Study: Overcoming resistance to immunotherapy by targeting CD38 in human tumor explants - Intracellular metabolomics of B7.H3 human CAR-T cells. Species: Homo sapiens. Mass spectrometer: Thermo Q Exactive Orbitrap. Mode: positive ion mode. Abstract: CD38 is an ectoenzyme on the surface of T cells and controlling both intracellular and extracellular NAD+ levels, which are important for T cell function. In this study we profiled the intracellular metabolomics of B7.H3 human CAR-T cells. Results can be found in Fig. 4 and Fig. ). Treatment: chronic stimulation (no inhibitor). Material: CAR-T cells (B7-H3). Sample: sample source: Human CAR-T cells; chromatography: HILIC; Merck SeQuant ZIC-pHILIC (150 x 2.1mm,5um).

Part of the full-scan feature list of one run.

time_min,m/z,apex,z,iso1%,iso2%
17.64,203.220,2.1e5,-,-,-
17.66,112.112,2.6e5,-,-,-
17.70,128.947,1.9e6,-,-,-
17.72,166.975,3.0e5,-,-,-
17.76,169.980,1.0e6,-,-,-
17.76,862.811,7.7e5,-,-,-
17.76,823.797,7.0e5,-,-,-
17.76,248.931,5.5e5,-,-,-
17.76,885.797,4.5e5,-,-,-
17.76,837.718,4.2e5,-,-,-
17.76,695.851,3.9e5,-,-,-
17.76,466.888,3.1e5,-,-,-
17.78,382.879,1.4e6,-,-,-
17.78,811.803,1.2e6,-,-,-
17.78,234.908,1.2e6,-,-,-
17.78,128.945,1.1e6,-,-,-
17.78,358.918,1.0e6,-,-,-
17.78,711.756,6.4e5,-,-,-
17.78,699.796,5.8e5,1,57,-
17.78,488.869,5.6e5,-,-,-
17.78,751.775,4.4e5,-,-,-
17.78,817.721,4.4e5,-,-,-
17.78,532.834,3.7e5,-,-,-
17.78,315.906,3.5e5,-,-,-
17.78,815.749,3.0e5,-,-,-
17.78,235.016,2.9e5,-,-,-
17.80,274.895,1.3e6,-,-,-
17.80,274.898,1.2e6,-,-,-
17.80,645.811,7.1e5,-,-,-
17.80,656.802,6.6e5,-,-,-
17.80,128.944,6.5e5,-,-,-
17.80,907.277,5.0e5,-,-,-
17.80,718.833,4.1e5,-,-,-
17.80,731.753,4.0e5,-,-,-
17.80,865.285,3.9e5,-,-,-
17.80,709.784,3.6e5,-,-,-
17.80,243.288,3.4e5,-,-,-
17.80,835.757,3.4e5,-,-,-
17.80,275.032,3.2e5,-,-,-
17.80,84.964,2.9e5,-,-,-
17.80,357.908,2.8e5,-,-,-
17.80,73.196,2.2e5,-,-,-
17.80,477.847,2.2e5,-,-,-
17.82,928.759,1.8e6,-,-,-
17.82,128.914,1.5e6,-,-,-
17.82,769.812,1.5e6,1,18,-
17.82,234.905,1.4e6,-,-,-
17.82,105.042,1.3e6,-,-,-
17.82,864.785,1.3e6,-,-,-
17.82,780.803,1.2e6,-,-,-
17.82,425.868,1.1e6,-,-,-
17.82,696.820,1.1e6,-,-,-
17.82,932.703,1.0e6,-,-,-
17.82,802.784,9.5e5,-,-,-
17.82,170.950,8.8e5,-,-,-
17.82,633.851,7.8e5,1,63,-
17.82,729.793,7.2e5,-,-,-
17.82,612.838,7.2e5,-,-,-
17.82,866.759,6.8e5,-,-,-
17.82,739.815,6.8e5,-,-,-
17.82,106.972,6.7e5,-,-,-
17.82,466.843,6.3e5,-,-,-
17.82,625.788,5.3e5,-,-,-
17.82,209.973,5.2e5,-,-,-
17.82,317.916,5.2e5,-,-,-
17.82,359.896,4.5e5,-,-,-
17.82,824.766,4.4e5,-,-,-
17.82,235.012,3.8e5,-,-,-
17.82,926.785,3.7e5,-,-,-
17.82,234.823,3.5e5,-,-,-
17.82,209.942,3.2e5,-,-,-
17.82,834.286,2.8e5,-,-,-
17.82,70.316,2.7e5,-,-,-
17.82,210.943,2.2e5,-,-,-
17.83,844.775,1.9e6,-,-,-
17.83,464.859,1.5e6,-,-,-
17.83,707.812,1.3e6,-,-,-
17.83,833.785,1.1e6,-,-,-
17.83,791.794,1.1e6,-,-,-
17.83,601.848,1.1e6,-,-,-
17.83,727.821,1.0e6,-,-,-
17.83,875.776,1.0e6,-,-,-
17.83,950.740,1.0e6,-,-,-
17.83,541.820,1.0e6,-,-,-
17.83,895.786,9.2e5,-,-,-
17.83,509.851,8.8e5,1,48,-
17.83,605.793,8.7e5,-,-,-
17.83,718.802,8.5e5,-,-,-
17.83,990.758,8.3e5,-,-,-
17.83,910.721,7.7e5,-,-,-
17.83,866.726,7.3e5,-,-,-
17.83,813.775,7.0e5,-,-,-
17.83,426.869,6.5e5,-,-,-
17.83,497.856,6.2e5,-,-,-
17.83,667.793,6.2e5,-,-,-
17.83,404.887,6.0e5,-,-,-
17.83,234.902,5.9e5,-,-,-
17.83,504.850,5.9e5,-,-,-
17.83,550.838,5.7e5,-,-,-
17.83,959.758,5.5e5,-,-,-
17.83,674.838,5.2e5,-,-,-
17.83,603.820,5.2e5,-,-,-
17.83,897.758,4.7e5,-,-,-
17.83,360.897,3.6e5,-,-,-
17.83,226.937,3.3e5,-,-,-
17.83,70.754,2.8e5,-,-,-
17.83,739.313,2.7e5,-,-,-
17.83,770.313,2.7e5,2,99,-
17.83,73.196,2.2e5,-,-,-
17.83,70.753,2.1e5,-,-,-
17.85,242.284,1.5e6,-,-,-
17.85,853.794,1.2e6,-,-,-
17.85,749.802,1.1e6,-,-,-
17.85,581.838,9.0e5,-,-,-
17.85,643.838,9.0e5,-,-,-
17.85,954.685,7.9e5,-,-,-
17.85,634.820,7.8e5,-,-,-
17.85,771.784,7.6e5,-,-,-
17.85,917.767,7.0e5,-,-,-
17.85,855.765,7.0e5,-,-,-
17.85,623.829,6.1e5,-,-,-
17.85,870.702,5.7e5,-,-,-
17.85,499.829,5.7e5,-,-,-
17.85,583.810,4.8e5,-,-,-
17.85,848.720,4.6e5,-,-,-
17.85,253.932,4.4e5,-,-,-
17.85,781.303,4.3e5,-,-,-
17.85,442.901,4.0e5,-,-,-
17.85,793.767,3.8e5,-,-,-
17.85,165.084,3.2e5,-,-,-
17.85,292.876,3.2e5,-,-,-
17.85,877.748,3.1e5,-,-,-
17.85,423.881,2.9e5,-,-,-
17.85,442.875,2.6e5,-,-,-
17.85,302.905,2.5e5,-,-,-
17.85,77.643,2.4e5,-,-,-
17.85,82.090,2.3e5,-,-,-
17.85,85.219,2.2e5,-,-,-
17.85,559.857,2.1e5,-,-,-
17.87,968.776,1.8e6,-,-,-
17.87,742.758,1.8e6,-,-,-
17.87,685.829,1.0e6,-,-,-
17.87,758.820,1.0e6,-,-,-
17.87,169.950,9.8e5,-,-,-
17.87,665.821,8.9e5,-,-,-
17.87,102.974,6.6e5,-,-,-
17.87,292.921,4.9e5,-,-,-
17.87,812.305,4.8e5,-,-,-
17.87,979.767,3.9e5,-,-,-
17.87,72.757,2.7e5,-,-,-
17.87,528.856,2.3e5,-,-,-
17.89,403.886,1.4e6,-,-,-
17.89,274.936,1.2e6,-,-,-
17.89,717.833,8.4e5,-,-,-
17.89,842.802,7.9e5,-,-,-
17.89,687.801,7.3e5,-,-,-
17.89,946.793,7.0e5,-,-,-
17.89,527.887,7.0e5,1,54,-
17.89,937.776,6.3e5,-,-,-
17.89,948.765,5.4e5,-,-,-
17.89,168.952,4.5e5,-,-,-
17.89,721.778,4.2e5,-,-,-
17.89,854.294,3.7e5,-,-,-
17.89,888.741,3.5e5,1,72,-
17.89,72.758,3.0e5,-,-,-
17.89,75.200,2.7e5,-,-,-
17.89,91.421,2.3e5,-,-,-
17.89,131.163,2.2e5,-,-,-
17.91,128.961,1.2e6,-,-,-
17.91,212.033,8.5e5,-,-,-
17.91,519.839,6.3e5,-,-,-
17.91,561.829,5.7e5,-,-,-
17.91,539.847,5.5e5,-,-,-
17.91,616.815,4.0e5,-,-,-
17.91,783.778,3.8e5,-,-,-
17.91,740.785,3.7e5,-,-,-
17.91,234.820,3.3e5,-,-,-
17.93,655.833,8.8e5,1,50,-
17.93,886.765,5.7e5,-,-,-
17.93,186.957,4.4e5,-,-,-
17.93,805.760,4.3e5,-,-,-
17.93,784.736,3.4e5,-,-,-
17.93,128.927,2.0e5,-,-,-
17.95,297.922,4.3e5,-,-,-
17.95,969.778,3.5e5,-,-,-
17.95,435.855,3.1e5,-,-,-
17.95,638.797,2.9e5,-,-,-
17.95,75.201,2.8e5,-,-,-
17.95,660.779,2.7e5,-,-,-
17.95,802.817,2.5e5,-,-,-
17.95,298.922,2.4e5,-,-,-
17.95,128.977,2.2e5,-,-,-
17.97,104.008,5.1e5,-,-,-
17.99,128.938,9.1e5,-,-,-
17.99,378.880,3.0e5,-,-,-
17.99,128.930,2.4e5,-,-,-
18.01,128.991,1.0e6,-,-,-
18.01,128.937,8.6e5,-,-,-
18.01,168.938,3.9e5,-,-,-
18.03,274.926,7.6e5,-,-,-
